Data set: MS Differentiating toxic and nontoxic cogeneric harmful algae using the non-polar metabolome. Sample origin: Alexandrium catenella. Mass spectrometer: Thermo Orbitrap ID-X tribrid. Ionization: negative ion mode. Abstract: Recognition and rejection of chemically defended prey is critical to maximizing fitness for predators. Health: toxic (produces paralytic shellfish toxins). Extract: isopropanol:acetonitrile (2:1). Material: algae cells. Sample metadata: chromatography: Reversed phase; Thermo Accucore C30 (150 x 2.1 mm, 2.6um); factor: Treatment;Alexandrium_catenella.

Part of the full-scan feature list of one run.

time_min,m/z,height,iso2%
5.66,1204.977,2.7e5,-
5.66,1121.695,2.0e5,34
5.66,975.944,1.7e5,-
5.66,942.660,1.7e5,-
5.66,795.563,1.6e5,-
5.66,433.012,1.1e5,-
5.66,1353.831,1.0e5,-
5.66,1091.992,9.8e4,-
5.66,555.007,8.5e4,-
5.66,987.561,8.5e4,-
5.67,847.538,2.1e5,-
5.67,945.650,1.7e5,-
5.67,601.460,1.6e5,-
5.67,1079.684,1.1e5,-
5.67,1230.976,9.0e4,-
5.67,241.218,9.0e4,-
5.67,949.678,8.4e4,-
5.67,213.015,8.4e4,-
5.67,997.693,8.2e4,-
5.67,1047.547,8.2e4,-
5.67,681.531,8.1e4,-
5.67,683.491,7.7e4,-
5.68,495.443,4.3e5,-
5.68,1161.820,2.4e5,28
5.68,1086.783,1.1e5,-
5.68,987.490,1.1e5,-
5.68,440.998,1.0e5,-
5.68,594.490,9.7e4,-
5.68,511.041,8.8e4,-
5.69,293.176,4.4e5,-
5.69,981.524,3.8e5,-
5.69,971.666,3.5e5,-
5.69,745.578,2.6e5,-
5.69,970.564,2.3e5,-
5.69,542.492,1.6e5,-
5.69,703.494,1.3e5,-
5.69,970.527,1.3e5,-
5.69,218.989,9.9e4,-
5.69,907.667,8.4e4,-
5.69,479.091,8.2e4,-
5.69,809.594,8.0e4,-
5.69,849.577,8.0e4,-
5.69,729.494,7.8e4,-
5.70,1018.530,3.2e5,-
5.70,595.542,2.4e5,-
5.70,896.508,1.9e5,-
5.70,921.575,1.7e5,-
5.70,969.555,1.6e5,-
5.70,1113.654,1.4e5,-
5.70,451.039,1.1e5,-
5.70,583.038,1.1e5,-
5.70,1491.061,1.1e5,-
5.70,1374.010,1.1e5,-
5.70,665.409,9.4e4,-
5.70,376.985,9.2e4,-
5.70,685.487,8.9e4,-
5.70,975.693,8.9e4,-
5.70,368.999,8.6e4,-
5.70,547.022,8.5e4,-
5.71,565.405,3.1e5,-
5.71,1247.310,2.4e5,80
5.71,1550.034,1.8e5,60
5.71,591.404,1.6e5,-
5.71,590.408,1.0e5,-
5.71,949.498,8.9e4,-
5.71,659.487,8.2e4,-
5.71,335.013,8.2e4,-
5.71,702.498,8.1e4,-
5.71,581.022,8.0e4,-
5.71,645.467,7.9e4,-
5.72,564.408,1.6e5,-
5.72,1158.841,8.9e4,-
5.72,547.399,8.8e4,-
5.72,722.487,1.6e5,-
5.72,769.474,1.3e5,-
5.73,1115.540,1.7e5,-
5.73,883.577,1.2e5,-
5.74,848.348,2.9e5,-
5.74,961.495,2.2e5,-
5.74,1080.557,1.5e5,-
5.74,929.568,1.3e5,-
5.74,1041.499,1.3e5,-
5.74,181.087,8.0e4,-
5.75,200.859,3.5e5,-
5.75,212.911,2.0e5,-
5.75,1083.533,1.7e5,-
5.75,1930.094,1.6e5,-
5.75,1071.520,1.5e5,-
5.75,992.374,1.3e5,-
5.75,974.819,1.3e5,-
5.75,993.391,1.1e5,-
5.75,975.808,1.0e5,-
5.75,897.512,9.4e4,-
5.76,1054.537,4.2e5,-
5.76,1896.083,2.6e5,103
5.76,258.901,1.6e5,-
5.76,1014.725,1.4e5,-
5.76,864.479,1.1e5,-
5.76,201.859,8.7e4,-
5.77,1000.529,4.6e5,35
